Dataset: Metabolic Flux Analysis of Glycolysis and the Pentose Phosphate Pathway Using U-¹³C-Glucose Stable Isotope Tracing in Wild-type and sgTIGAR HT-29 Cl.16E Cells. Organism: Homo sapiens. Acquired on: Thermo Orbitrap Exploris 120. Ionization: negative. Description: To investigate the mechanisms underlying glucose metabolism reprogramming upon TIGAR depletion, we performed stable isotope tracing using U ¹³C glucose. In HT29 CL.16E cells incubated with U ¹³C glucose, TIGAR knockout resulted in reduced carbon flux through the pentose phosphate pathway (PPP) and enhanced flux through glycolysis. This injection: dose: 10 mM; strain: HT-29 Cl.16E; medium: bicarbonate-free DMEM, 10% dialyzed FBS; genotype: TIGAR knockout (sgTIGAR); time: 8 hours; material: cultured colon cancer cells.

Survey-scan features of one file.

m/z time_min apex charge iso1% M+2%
504.9432 6.58 8.1e5 - - -
296.0038 6.58 3.9e5 1 20 78
591.9506 6.58 2.8e5 1 55 -
526.9252 6.58 2.4e5 - - -
500.4675 6.58 1.7e5 - - -
78.9590 6.59 1.3e6 - - -
392.9033 6.59 3.1e5 - - -
496.4542 6.59 1.8e5 2 58 -
251.9617 6.59 4.7e5 2 15 -
203.0231 6.59 2.2e5 - - -
531.9293 6.59 2.2e5 1 47 -
202.0263 6.59 2.0e5 - - -
564.9518 6.60 9.3e5 1 26 -
397.9201 6.60 9.2e5 1 14 -
178.0259 6.60 5.8e5 - - -
572.9790 6.60 5.5e5 1 18 -
486.9747 6.60 5.1e5 - - -
411.0217 6.60 5.0e5 - - -
410.0184 6.60 9.5e5 - - -
254.4701 6.60 7.4e5 2 38 -
415.9307 6.60 4.9e5 - - -
255.4733 6.60 4.3e5 2 51 -
87.0362 6.60 2.3e5 - - -
498.9627 6.60 1.8e5 - - -
677.0907 6.60 1.8e5 - - -
175.0159 6.61 1.5e6 - - -
402.9949 6.61 9.6e5 1 14 -
157.0143 6.61 8.5e5 - - -
571.9762 6.61 7.9e5 - - -
217.0030 6.61 7.9e5 1 9 -
409.0151 6.61 6.1e5 - - -
89.0154 6.61 4.8e5 - - -
130.0227 6.61 4.0e5 - - -
639.1475 6.61 3.5e5 - - -
89.0244 6.61 2.8e5 - - -
91.0505 6.61 2.5e5 - - -
869.6323 6.61 2.2e5 - - -
879.1190 6.61 1.7e5 - - -
173.0092 6.61 1.2e6 - - -
175.0248 6.61 1.2e6 1 9 59
88.0121 6.61 7.4e5 - - -
560.5459 6.61 4.5e5 - - -
132.0294 6.61 3.5e5 - - -
554.1232 6.61 3.2e5 1 29 -
491.9897 6.61 1.9e5 - - -
556.1297 6.61 1.8e5 - - -
649.1011 6.62 3.8e5 - - -
558.1366 6.62 1.8e5 - - -
866.6226 6.62 1.7e5 2 58 -
499.4643 6.62 1.7e5 2 100 -
112.0517 6.62 6.8e5 - - -
130.9986 6.62 3.5e5 - - -
88.0395 6.62 3.1e5 - - -
340.0444 6.62 2.5e5 - - -
870.1342 6.62 1.8e5 2 99 -
307.0702 6.62 1.4e6 2 35 -
87.0087 6.62 1.2e6 - - -
620.1761 6.62 9.4e5 1 34 -
178.0259 6.62 7.7e5 - - -
561.5495 6.62 6.2e5 2 82 -
85.0295 6.62 5.6e5 - - -
131.0261 6.62 4.7e5 - - -
86.0328 6.62 4.7e5 - - -
90.0188 6.62 4.3e5 - - -
309.0768 6.62 4.3e5 2 31 -
133.0053 6.62 3.0e5 - - -
317.0629 6.62 2.9e5 - - -
179.0293 6.62 2.7e5 - - -
179.0462 6.62 2.7e5 - - -
198.0407 6.62 2.4e5 - - -
558.0375 6.62 2.3e5 - - -
309.0868 6.62 2.1e5 - - -
274.0956 6.63 1.7e6 1 29 -
133.0143 6.63 1.4e6 - - -
128.0353 6.63 1.2e6 - - -
254.0782 6.63 1.2e6 1 17 -
143.0462 6.63 8.3e5 - - -
135.0210 6.63 7.6e5 - - -
296.0634 6.63 7.5e5 2 24 -
276.1023 6.63 6.1e5 - - -
868.6287 6.63 3.3e5 2 54 -
342.0620 6.63 3.2e5 - - -
277.1056 6.63 2.4e5 - - -
130.0421 6.63 2.1e5 - - -
641.0906 6.63 2.1e5 - - -
134.0361 6.63 2.0e5 - - -
868.1271 6.63 1.9e5 - - -
484.1086 6.63 1.7e5 - - -
129.0194 6.63 5.8e5 - - -
310.0901 6.63 4.0e5 - - -
256.0850 6.63 3.9e5 - - -
114.0561 6.63 2.5e5 - - -
559.0400 6.63 2.3e5 - - -
202.0788 6.64 1.9e6 1 18 -
203.0866 6.64 1.3e6 - - -
173.0091 6.64 1.2e6 1 14 -
308.0834 6.64 9.5e5 - - -
308.0734 6.64 8.3e5 2 44 -
201.0709 6.64 7.0e5 1 20 -
297.0667 6.64 6.6e5 2 26 -
311.0933 6.64 2.3e5 - - -
134.0087 6.64 1.8e5 - - -
177.0226 6.64 7.6e5 - - -
309.5837 6.64 4.0e5 - - -
561.0474 6.64 3.9e5 - - -
482.1020 6.64 3.6e5 - - -
306.5689 6.64 3.4e5 - - -
298.0701 6.64 3.2e5 2 49 -
326.0428 6.64 2.5e5 - - -
867.6261 6.64 2.2e5 - - -
286.0504 6.64 2.1e5 - - -
288.0660 6.64 1.8e5 - - -
175.0159 6.65 1.5e6 1 21 -
316.0596 6.65 4.9e5 2 28 -
210.0884 6.65 2.7e5 - - -
640.1506 6.65 2.1e5 - - -
120.0316 6.65 3.2e5 - - -
281.0375 6.66 9.5e5 - - -
133.0328 6.66 3.6e5 - - -
95.0251 6.66 2.9e5 - - -
637.1407 6.67 1.2e6 1 57 -
651.1077 6.67 2.6e5 - - -
667.0644 6.67 1.0e6 - - -
669.0581 6.67 3.3e5 - - -
132.0294 6.67 2.1e5 - - -
177.0226 6.67 4.5e5 - - -
671.0810 6.67 3.4e5 1 60 42
334.0320 6.67 3.0e5 2 28 -
669.0713 6.68 6.0e5 1 33 36
333.0286 6.68 4.2e5 2 24 -
659.1233 6.68 3.0e5 1 68 45
658.1188 6.68 2.8e5 - - -
361.9961 6.68 2.7e5 - - -
334.0262 6.68 2.5e5 - - -
668.0669 6.68 2.8e5 - - -
655.1086 6.69 1.1e6 1 26 -
678.0936 6.69 2.1e5 - - -
447.0339 6.69 7.4e5 - - -
657.1160 6.69 6.6e5 - - -
679.0976 6.69 3.7e5 - - -
681.1045 6.70 1.8e5 1 60 -
448.0373 6.70 5.4e5 1 45 24
677.0902 6.70 4.7e5 - - -
133.0143 6.71 1.3e6 - - -
135.0210 6.71 6.3e5 - - -
116.9286 6.72 5.7e5 - - -
442.0171 6.72 4.9e5 1 13 -
141.0170 6.72 1.7e6 - - -
189.0405 6.72 4.4e5 1 7 -
116.9286 6.73 7.0e5 - - -
78.9590 6.74 5.6e5 - - -
141.0169 6.74 1.7e6 - - -
146.9660 6.76 9.5e5 - - -
272.8832 6.77 2.5e5 - - -
474.0644 6.78 1.8e5 - - -
452.0825 6.79 6.7e5 1 15 4
135.0210 6.79 5.7e5 - - -
113.0155 6.80 1.5e6 - - -
112.0122 6.80 1.3e6 - - -
295.9845 6.80 4.6e5 - - -
177.0225 6.80 1.8e5 - - -
290.9677 6.81 2.6e5 - - -
85.0295 6.81 2.0e5 - - -
580.0307 6.81 1.9e5 - - -
633.0240 6.81 1.8e5 - - -
113.0155 6.81 1.6e6 - - -
197.0398 6.81 1.4e6 - - -
408.0117 6.81 1.0e6 - - -
116.0256 6.81 6.9e5 - - -
87.0087 6.81 4.0e5 - - -
134.8947 6.81 3.8e5 - - -
635.0312 6.81 3.7e5 - - -
118.0412 6.81 3.2e5 - - -
129.0194 6.81 2.1e5 - - -
300.0104 6.81 1.9e5 1 34 -
88.0121 6.81 1.9e5 - - -
611.0425 6.81 1.7e5 - - -
112.0121 6.82 1.6e6 - - -
612.0458 6.82 1.5e6 1 33 -
114.0189 6.82 1.2e6 - - -
589.0606 6.82 7.2e5 - - -
135.0210 6.82 5.5e5 - - -
175.0159 6.82 5.1e5 - - -
297.0002 6.82 4.8e5 1 21 -
78.9590 6.82 4.5e5 - - -
410.0184 6.82 3.9e5 - - -
203.0866 6.82 2.9e5 - - -
601.0090 6.82 2.4e5 1 19 -
89.0429 6.82 2.0e5 - - -
411.0218 6.82 2.0e5 - - -
607.0292 6.82 1.5e6 1 10 7
115.0222 6.82 1.3e6 - - -
579.0271 6.82 1.2e6 - - -
402.9949 6.82 1.0e6 1 11 4
614.0524 6.82 5.9e5 1 45 5
584.0438 6.82 5.2e5 - - -
173.0092 6.82 4.5e5 1 16 -
177.0226 6.82 2.7e5 - - -
631.5192 6.82 2.5e5 2 50 -
299.0068 6.82 2.3e5 - - -
